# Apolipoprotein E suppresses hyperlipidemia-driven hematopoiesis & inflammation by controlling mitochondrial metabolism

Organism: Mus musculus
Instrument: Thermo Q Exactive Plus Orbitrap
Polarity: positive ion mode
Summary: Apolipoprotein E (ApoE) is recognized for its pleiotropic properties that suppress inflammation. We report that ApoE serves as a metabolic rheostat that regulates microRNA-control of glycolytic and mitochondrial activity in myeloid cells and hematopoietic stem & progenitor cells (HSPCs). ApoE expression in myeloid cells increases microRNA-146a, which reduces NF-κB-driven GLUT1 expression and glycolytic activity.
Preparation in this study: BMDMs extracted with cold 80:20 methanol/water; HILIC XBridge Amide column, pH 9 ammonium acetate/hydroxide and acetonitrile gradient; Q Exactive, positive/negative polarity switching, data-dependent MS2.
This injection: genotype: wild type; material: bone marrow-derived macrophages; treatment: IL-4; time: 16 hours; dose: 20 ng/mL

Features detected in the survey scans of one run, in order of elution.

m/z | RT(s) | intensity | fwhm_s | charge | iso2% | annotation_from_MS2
161.1283 | 902 | 2.8e7 | 17 | 1 | - |
144.1020 | 902 | 2.7e6 | 17 | 1 | - |
64.0160 | 904 | 6.0e6 | 13 | - | - |
81.0447 | 906 | 2.2e6 | 44 | - | - |
146.1652 | 907 | 2.2e6 | 42 | - | - | spermidine, C7H19N3 [M+H]+
64.0160 | 909 | 5.5e6 | 19 | - | - |
83.0604 | 924 | 7.4e6 | 25 | - | - |
502.0022 | 924 | 5.4e6 | 14 | 1 | 3 |
309.1654 | 924 | 1.6e6 | 15 | 1 | - |
165.0509 | 926 | 3.7e6 | 15 | - | - |
175.1440 | 933 | 1.9e6 | 7 | 1 | - |
64.0160 | 934 | 4.9e6 | 64 | - | - |
83.0604 | 945 | 6.7e6 | 40 | - | - |
105.0423 | 946 | 3.9e6 | 28 | - | - |
165.0509 | 946 | 2.7e6 | 7 | - | - |
146.1652 | 946 | 1.6e6 | 7 | - | - | spermidine, C7H19N3 [M+H]+
133.0971 | 953 | 1.9e6 | 49 | - | - |
483.9914 | 957 | 1.6e6 | 12 | 1 | - |
165.0509 | 959 | 2.8e6 | 35 | - | - |
114.0662 | 960 | 3.6e6 | 17 | - | - | C4H8N3O+
132.1019 | 960 | 3.4e6 | 17 | - | - | C6H14NO2+
146.1651 | 966 | 1.7e6 | 17 | - | - | spermidine, C7H19N3 [M+H]+
90.0550 | 967 | 2.8e6 | 17 | - | - |
132.1019 | 981 | 3.5e6 | 35 | - | - | C6H14NO2+
146.1651 | 981 | 1.7e6 | 35 | - | - | spermidine, C7H19N3 [M+H]+
64.0160 | 1000 | 3.4e6 | 26 | - | - |
132.1019 | 1006 | 3.4e6 | 71 | - | - | C6H14NO2+
64.0160 | 1021 | 2.9e6 | 23 | - | - |
90.0550 | 1037 | 2.6e6 | 28 | - | - |
64.0160 | 1045 | 3.0e6 | 37 | - | - |
105.0424 | 1047 | 2.9e6 | 38 | - | - |
90.0549 | 1047 | 2.4e6 | 11 | - | - |
165.0509 | 1053 | 2.2e6 | 38 | - | - |
105.0423 | 1072 | 2.9e6 | 12 | - | - |
114.0662 | 1072 | 2.4e6 | 12 | - | - | C4H8N3O+
83.0604 | 1079 | 6.3e6 | 10 | - | - |
64.0160 | 1079 | 2.8e6 | 7 | - | - |
90.0550 | 1079 | 2.4e6 | 7 | - | - |
132.1019 | 1080 | 3.2e6 | 9 | - | - | C6H14NO2+
114.0662 | 1080 | 2.3e6 | 9 | - | - | C4H8N3O+
165.0509 | 1080 | 2.2e6 | 21 | - | - |
81.0448 | 1080 | 1.7e6 | 9 | - | - |
146.1651 | 1080 | 1.6e6 | 21 | - | - | spermidine, C7H19N3 [M+H]+
105.0423 | 1082 | 3.0e6 | 10 | - | - |
83.0603 | 1092 | 7.0e6 | 22 | - | - |
132.1019 | 1092 | 3.4e6 | 14 | - | - | C6H14NO2+
79.9897 | 1092 | 2.3e6 | 16 | - | - |
114.0662 | 1092 | 2.3e6 | 14 | - | - | C4H8N3O+
146.1651 | 1092 | 1.8e6 | 14 | - | - | spermidine, C7H19N3 [M+H]+
81.0447 | 1094 | 1.9e6 | 14 | - | - |
90.0550 | 1099 | 2.5e6 | 28 | - | - |
114.0662 | 1099 | 2.2e6 | 24 | - | - | C4H8N3O+
64.0160 | 1101 | 3.1e6 | 28 | - | - |
132.1019 | 1106 | 3.4e6 | 31 | - | - | C6H14NO2+
165.0509 | 1108 | 2.3e6 | 24 | - | - |
105.0423 | 1111 | 3.5e6 | 17 | - | - |
79.9897 | 1111 | 2.7e6 | 15 | - | - |
64.0159 | 1118 | 3.0e6 | 7 | - | - |
81.0448 | 1120 | 2.0e6 | 28 | - | - |
165.0509 | 1134 | 2.2e6 | 9 | - | - |
